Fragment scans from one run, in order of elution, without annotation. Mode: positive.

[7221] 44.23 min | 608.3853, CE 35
{517.202, 24} {591.086, 100}

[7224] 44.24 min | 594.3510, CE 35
{191.003, 5} {234.952, 5} {278.894, 5} {279.981, 6} {324.089, 4} {431.147, 6} {500.239, 6} {541.475, 20} {542.105, 100}

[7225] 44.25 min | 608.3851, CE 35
{517.177, 22} {591.118, 100}

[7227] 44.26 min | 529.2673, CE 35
{193.138, 7} {262.939, 7} {283.258, 13} {311.332, 6} {349.169, 12} {352.373, 6} {365.003, 20} {367.222, 36} {369.181, 6} {379.284, 15} {392.154, 13} {397.126, 18} {403.257, 10} {407.327, 68} {408.822, 15} {429.263, 8} {441.168, 6} {443.155, 9} {459.356, 6} {471.282, 15} {473.014, 9} {483.443, 16} {485.265, 69} {496.365, 7} {505.014, 8} {510.239, 9} {511.192, 100} {519.939, 16}

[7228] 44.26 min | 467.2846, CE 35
{252.220, 7} {269.255, 12} {270.146, 20} {287.205, 9} {288.185, 33} {305.086, 28} {306.082, 100} {450.227, 16} {451.086, 5} {459.035, 4}

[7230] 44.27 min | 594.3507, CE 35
{190.961, 4} {234.951, 5} {499.951, 7} {542.034, 100}

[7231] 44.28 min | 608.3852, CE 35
{517.216, 23} {591.137, 100}

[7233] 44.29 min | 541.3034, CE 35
{190.960, 33} {235.024, 13} {278.878, 11} {375.212, 5} {379.392, 8} {387.458, 4} {419.264, 4} {436.868, 5} {455.262, 6} {474.248, 5} {481.225, 6} {482.503, 8} {487.781, 4} {495.413, 5} {497.289, 49} {498.725, 5} {499.360, 5} {503.430, 7} {522.588, 13} {523.306, 100} {524.395, 8} {525.111, 5} {531.915, 8}

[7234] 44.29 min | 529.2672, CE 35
{173.218, 7} {235.005, 9} {283.080, 13} {309.225, 11} {329.233, 22} {335.002, 18} {361.191, 14} {365.102, 12} {373.442, 9} {391.240, 16} {402.308, 13} {403.063, 9} {407.283, 74} {409.281, 8} {416.462, 7} {417.819, 20} {441.435, 11} {443.214, 18} {455.508, 7} {467.210, 10} {471.422, 20} {485.246, 72} {489.183, 7} {493.161, 12} {501.176, 7} {511.297, 100} {514.341, 8} {520.047, 8}

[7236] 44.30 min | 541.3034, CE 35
{190.941, 28} {219.270, 8} {226.250, 7} {235.127, 37} {257.141, 12} {278.900, 26} {293.281, 11} {335.151, 29} {347.655, 10} {364.993, 13} {379.106, 29} {393.209, 13} {411.707, 17} {439.110, 8} {453.869, 11} {455.095, 12} {457.199, 7} {473.387, 8} {481.489, 17} {483.550, 13} {493.754, 13} {497.280, 68} {499.047, 17} {505.394, 9} {509.297, 11} {522.774, 29} {523.409, 100} {531.616, 11}

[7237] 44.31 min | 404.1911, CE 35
{161.001, 10} {205.931, 8} {207.119, 8} {228.251, 7} {241.965, 13} {244.201, 9} {253.203, 8} {257.294, 23} {275.839, 6} {289.839, 10} {303.214, 14} {315.213, 37} {316.270, 75} {317.146, 28} {317.902, 12} {319.083, 23} {332.262, 11} {333.072, 29} {334.934, 9} {335.922, 9} {346.179, 10} {360.161, 19} {379.060, 20} {385.185, 28} {386.236, 100} {387.265, 9} {390.206, 20} {395.193, 9}

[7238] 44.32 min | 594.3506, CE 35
{193.021, 4} {237.152, 5} {501.186, 6} {541.179, 5} {542.383, 12} {543.156, 100}

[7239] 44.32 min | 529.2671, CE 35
{245.929, 5} {335.397, 5} {346.993, 7} {348.733, 5} {353.331, 7} {367.394, 6} {385.391, 5} {391.326, 8} {407.325, 100} {408.373, 12} {432.169, 5} {443.207, 16} {483.373, 11} {485.321, 52} {486.097, 5} {493.464, 7} {497.162, 9} {498.270, 6} {511.093, 52}

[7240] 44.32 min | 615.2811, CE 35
{439.283, 9} {453.179, 6} {571.269, 10} {597.325, 100}

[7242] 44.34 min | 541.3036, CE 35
{189.201, 6} {189.944, 5} {191.054, 15} {235.128, 5} {257.199, 5} {325.130, 5} {333.131, 6} {335.178, 10} {358.380, 6} {365.054, 10} {375.257, 8} {379.220, 19} {380.215, 4} {393.305, 5} {439.464, 4} {467.157, 5} {481.260, 10} {497.313, 40} {499.214, 22} {505.439, 10} {511.108, 4} {513.120, 7} {523.314, 100} {525.611, 7} {532.207, 9}

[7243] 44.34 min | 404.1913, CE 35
{125.961, 39} {127.079, 30} {161.047, 17} {214.254, 22} {234.164, 21} {286.208, 46} {302.043, 57} {315.088, 72} {316.122, 94} {317.166, 39} {318.082, 43} {319.145, 31} {324.086, 37} {327.175, 16} {329.106, 19} {329.765, 45} {334.251, 52} {335.845, 60} {349.976, 22} {356.442, 25} {359.368, 16} {360.232, 33} {372.999, 17} {373.933, 19} {376.366, 15} {385.375, 16} {386.237, 100} {387.242, 66}

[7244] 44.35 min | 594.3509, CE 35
{190.931, 5} {281.051, 4} {501.149, 9} {542.371, 15} {543.091, 100}

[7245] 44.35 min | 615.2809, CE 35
{439.362, 10} {453.180, 8} {571.231, 14} {597.319, 100}

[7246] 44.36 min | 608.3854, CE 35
{271.049, 20} {517.380, 7} {518.295, 21} {565.419, 7} {579.107, 11} {591.307, 29} {592.199, 100}

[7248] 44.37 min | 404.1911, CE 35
{139.993, 12} {170.022, 15} {176.822, 16} {259.827, 17} {269.330, 12} {309.358, 13} {312.027, 37} {314.767, 19} {316.132, 100} {316.983, 52} {317.974, 71} {319.307, 21} {331.253, 27} {332.026, 28} {341.407, 89} {343.308, 33} {346.125, 21} {354.147, 23} {356.395, 11} {358.000, 17} {360.827, 61} {372.098, 19} {374.035, 26} {376.163, 40} {385.459, 51} {386.397, 46} {387.150, 17} {389.158, 23}

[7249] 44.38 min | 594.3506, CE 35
{191.062, 4} {500.979, 11} {541.013, 6} {542.662, 42} {543.292, 100}

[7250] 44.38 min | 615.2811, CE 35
{439.308, 16} {453.197, 10} {571.310, 9} {597.374, 100}

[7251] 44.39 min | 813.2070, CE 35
{271.070, 42} {313.134, 6} {403.094, 5} {519.123, 35} {609.244, 5} {627.133, 14} {645.123, 34} {651.087, 30} {663.184, 71} {681.162, 36} {777.090, 13} {795.117, 100}

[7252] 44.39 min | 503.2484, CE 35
{191.087, 5} {309.201, 10} {311.068, 6} {323.224, 33} {335.218, 4} {341.214, 24} {351.105, 5} {371.119, 7} {373.249, 7} {437.301, 6} {439.190, 6} {457.322, 8} {459.253, 18} {467.332, 13} {468.327, 29} {485.271, 100} {486.392, 12}

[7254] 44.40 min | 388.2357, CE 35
{134.918, 11} {168.963, 27} {215.064, 21} {225.993, 11} {241.247, 22} {292.268, 48} {299.154, 83} {300.260, 13} {302.316, 18} {314.363, 36} {317.201, 35} {318.936, 14} {328.191, 29} {330.210, 23} {339.356, 20} {342.314, 100} {344.180, 32} {353.260, 67} {356.154, 42} {357.028, 25} {359.275, 14} {360.033, 26} {370.007, 78} {371.246, 56} {372.388, 11}

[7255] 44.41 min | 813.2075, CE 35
{271.135, 48} {313.124, 5} {519.126, 49} {609.230, 4} {627.208, 12} {645.125, 27} {651.045, 47} {662.626, 5} {663.256, 75} {681.184, 42} {759.075, 5} {777.122, 15} {795.155, 100}

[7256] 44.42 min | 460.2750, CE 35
{147.021, 7} {190.875, 7} {235.052, 10} {279.017, 7} {323.054, 8} {397.084, 15} {443.132, 100}

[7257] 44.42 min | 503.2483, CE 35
{233.141, 5} {255.084, 4} {279.125, 6} {309.214, 16} {311.073, 19} {323.237, 66} {339.289, 9} {341.190, 36} {370.945, 11} {387.209, 6} {399.160, 4} {417.347, 4} {423.342, 4} {457.303, 8} {459.239, 13} {467.270, 12} {468.318, 22} {485.176, 100} {486.180, 16} {489.215, 5} {494.370, 6}

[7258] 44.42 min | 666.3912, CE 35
{235.045, 5} {323.056, 4} {631.195, 11} {649.161, 100}

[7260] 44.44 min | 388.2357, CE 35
{341.279, 5} {353.018, 100} {369.943, 7} {371.104, 8}

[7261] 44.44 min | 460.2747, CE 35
{147.061, 6} {190.868, 5} {235.066, 10} {279.027, 7} {323.061, 7} {397.131, 13} {443.078, 100}

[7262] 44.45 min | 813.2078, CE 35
{271.054, 64} {313.129, 4} {403.234, 5} {433.192, 6} {519.123, 100} {609.173, 5} {627.196, 12} {645.184, 26} {650.656, 8} {651.266, 59} {663.186, 62} {681.136, 31} {759.167, 5} {777.213, 11} {794.481, 5} {795.090, 72}

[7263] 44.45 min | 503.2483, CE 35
{160.865, 5} {191.042, 5} {215.158, 5} {297.113, 5} {299.055, 5} {311.172, 38} {322.319, 5} {323.270, 28} {341.264, 22} {349.236, 6} {371.086, 7} {429.212, 7} {439.208, 6} {457.247, 17} {459.251, 19} {466.965, 17} {468.170, 12} {485.224, 100} {486.235, 5}

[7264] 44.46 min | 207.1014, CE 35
{151.010, 7} {175.125, 18} {176.041, 100} {177.060, 15} {179.105, 8} {192.069, 17}

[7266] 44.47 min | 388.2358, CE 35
{353.055, 100}

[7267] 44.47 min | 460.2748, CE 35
{147.065, 6} {191.072, 4} {234.983, 10} {279.138, 7} {323.035, 7} {396.982, 14} {443.109, 100}

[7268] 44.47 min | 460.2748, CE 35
{147.050, 5} {190.898, 6} {234.884, 5} {235.985, 6} {279.104, 5} {280.127, 4} {323.273, 6} {324.139, 5} {398.061, 17} {443.545, 31} {444.168, 100}

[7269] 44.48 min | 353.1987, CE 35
{102.914, 34} {135.020, 67} {145.018, 16} {146.999, 100} {178.955, 24} {188.998, 28} {191.086, 22} {203.036, 40} {222.948, 46} {233.060, 9} {235.072, 71} {277.050, 13} {309.134, 8} {311.340, 6} {321.395, 7} {325.091, 10} {329.916, 7} {335.088, 61}

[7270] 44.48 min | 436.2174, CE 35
{206.867, 14} {209.253, 6} {255.257, 15} {271.269, 8} {294.153, 15} {300.033, 31} {302.151, 12} {323.290, 29} {326.154, 39} {333.348, 9} {347.037, 38} {348.322, 12} {361.350, 19} {373.460, 9} {390.296, 15} {393.152, 23} {395.277, 21} {403.893, 12} {408.244, 45} {408.983, 36} {417.262, 64} {418.270, 100} {419.298, 33} {421.055, 15} {422.253, 43}

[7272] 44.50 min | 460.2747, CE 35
{146.935, 5} {190.916, 5} {235.048, 5} {236.040, 5} {279.035, 4} {324.109, 6} {398.069, 15} {443.237, 22} {444.236, 100}

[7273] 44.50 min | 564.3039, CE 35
{235.060, 5} {482.957, 5} {511.003, 100} {528.752, 6}

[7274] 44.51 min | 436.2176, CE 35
{159.194, 6} {171.883, 6} {215.141, 4} {274.321, 6} {298.209, 6} {300.066, 6} {316.027, 7} {345.181, 7} {361.777, 10} {371.923, 10} {374.313, 12} {377.446, 5} {388.183, 9} {393.157, 25} {394.887, 12} {406.418, 12} {407.211, 9} {408.429, 9} {409.318, 14} {417.183, 63} {418.359, 100} {420.713, 5} {421.380, 5} {422.381, 11}

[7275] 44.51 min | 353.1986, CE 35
{102.995, 24} {135.044, 72} {145.029, 14} {146.977, 100} {159.039, 7} {179.079, 38} {189.075, 24} {191.035, 30} {203.131, 36} {209.002, 5} {222.958, 33} {233.057, 10} {235.096, 38} {277.181, 13} {279.122, 6} {293.341, 4} {310.735, 8} {321.127, 7} {324.932, 15} {335.212, 49}

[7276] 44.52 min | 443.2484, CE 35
{133.058, 11} {147.014, 89} {190.826, 63} {205.108, 38} {207.057, 10} {209.170, 11} {219.237, 6} {221.117, 8} {234.895, 99} {251.149, 7} {253.145, 6} {278.329, 7} {279.010, 55} {289.029, 7} {295.161, 28} {297.218, 21} {308.805, 11} {321.117, 20} {322.919, 70} {339.178, 12} {341.330, 22} {367.134, 31} {383.363, 8} {385.288, 9} {396.426, 16} {397.069, 100} {399.227, 14} {425.228, 31}

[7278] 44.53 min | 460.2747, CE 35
{146.923, 4} {190.857, 4} {235.058, 6} {235.968, 5} {280.051, 5} {324.027, 5} {398.105, 15} {443.301, 12} {444.194, 100}

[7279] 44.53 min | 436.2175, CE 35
{277.147, 21} {290.078, 19} {299.210, 24} {313.111, 7} {316.353, 16} {327.056, 35} {347.187, 19} {362.407, 42} {364.115, 44} {378.310, 16} {381.445, 24} {392.117, 11} {393.105, 30} {395.163, 22} {406.279, 11} {408.204, 61} {417.376, 100} {418.389, 89} {422.248, 71}

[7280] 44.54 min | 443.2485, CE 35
{133.164, 6} {146.959, 93} {160.973, 6} {177.065, 7} {191.056, 46} {205.184, 40} {207.084, 10} {208.985, 7} {221.040, 12} {235.029, 89} {251.201, 7} {253.154, 12} {265.036, 5} {279.041, 57} {295.118, 23} {297.204, 7} {309.032, 6} {321.113, 14} {323.108, 69} {339.092, 9} {341.294, 25} {355.316, 5} {364.727, 5} {367.058, 23} {385.218, 13} {397.118, 100} {399.249, 8} {425.209, 32}

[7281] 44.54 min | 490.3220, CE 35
{473.199, 100}

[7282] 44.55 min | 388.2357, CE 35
{353.326, 19} {353.969, 100} {371.232, 12} {372.252, 4}

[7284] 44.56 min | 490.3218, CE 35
{473.176, 100}

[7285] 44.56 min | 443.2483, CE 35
{132.948, 9} {147.059, 90} {174.878, 5} {177.057, 11} {191.096, 49} {205.176, 24} {207.214, 14} {209.062, 9} {221.097, 10} {234.973, 100} {251.108, 10} {253.077, 11} {265.018, 6} {279.087, 48} {295.030, 19} {309.161, 13} {311.199, 6} {321.099, 14} {323.093, 56} {339.008, 15} {341.216, 27} {354.998, 6} {366.926, 16} {385.099, 10} {397.191, 77} {399.195, 5} {411.204, 6} {425.182, 27}

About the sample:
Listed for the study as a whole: Petroselinum crispum, blank sample
Mass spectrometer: LTQ-FT (Thermo Fisher Scientific)
Sample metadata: organism: Petroselinum crispum; treatment: greenhouse grown, 15N labeled; cultivar: Paramount; tissue: shoot
Project: LC-MS analysis of parsley
